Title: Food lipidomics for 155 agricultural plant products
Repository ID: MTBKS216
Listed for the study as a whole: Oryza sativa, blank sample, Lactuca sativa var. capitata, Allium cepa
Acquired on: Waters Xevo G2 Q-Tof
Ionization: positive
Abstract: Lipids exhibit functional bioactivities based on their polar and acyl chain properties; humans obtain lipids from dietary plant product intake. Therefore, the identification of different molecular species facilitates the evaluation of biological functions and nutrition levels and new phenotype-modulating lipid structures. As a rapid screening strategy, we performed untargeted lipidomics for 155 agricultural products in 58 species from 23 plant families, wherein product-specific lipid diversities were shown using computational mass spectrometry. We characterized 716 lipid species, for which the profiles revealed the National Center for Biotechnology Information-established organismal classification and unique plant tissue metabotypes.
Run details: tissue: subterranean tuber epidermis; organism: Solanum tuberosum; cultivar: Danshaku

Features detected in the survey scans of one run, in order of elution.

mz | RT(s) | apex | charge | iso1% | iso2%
1034.824 | 540 | 3.1e2 | - | - | -
811.810 | 540 | 3.0e2 | - | - | -
733.652 | 540 | 2.4e2 | - | - | -
838.802 | 540 | 8.6e2 | - | - | -
190.962 | 540 | 7.6e2 | - | - | -
839.778 | 540 | 4.9e2 | - | - | -
880.809 | 540 | 3.6e2 | - | - | -
824.770 | 540 | 3.6e2 | - | - | -
993.869 | 540 | 3.1e2 | 1 | 82 | -
151.115 | 540 | 2.6e2 | - | - | -
392.284 | 540 | 6.5e2 | - | - | -
930.825 | 540 | 4.9e2 | - | - | -
945.840 | 540 | 4.1e2 | - | - | -
188.961 | 540 | 7.9e2 | - | - | -
155.113 | 540 | 2.5e2 | - | - | -
944.856 | 541 | 6.7e2 | - | - | -
129.103 | 541 | 4.6e2 | - | - | -
279.160 | 541 | 2.9e2 | - | - | -
825.783 | 541 | 2.8e2 | - | - | -
734.670 | 541 | 5.6e2 | - | - | -
167.034 | 541 | 3.8e2 | - | - | -
953.823 | 541 | 9.2e2 | - | - | -
369.356 | 541 | 4.3e2 | - | - | -
396.370 | 541 | 3.3e2 | - | - | -
952.812 | 542 | 9.3e2 | - | - | -
392.295 | 542 | 6.9e2 | - | - | -
199.169 | 542 | 3.6e2 | - | - | -
825.765 | 542 | 2.5e2 | - | - | -
843.760 | 542 | 2.5e2 | - | - | -
734.699 | 543 | 3.6e2 | - | - | -
982.865 | 543 | 3.0e2 | - | - | -
865.793 | 543 | 4.8e2 | - | - | -
139.125 | 543 | 4.4e2 | - | - | -
720.676 | 543 | 3.6e2 | - | - | -
128.109 | 543 | 5.4e2 | - | - | -
690.506 | 543 | 5.0e2 | - | - | -
864.793 | 543 | 4.8e2 | - | - | -
301.220 | 543 | 4.6e2 | - | - | -
748.670 | 543 | 3.2e2 | - | - | -
842.791 | 543 | 2.7e2 | - | - | -
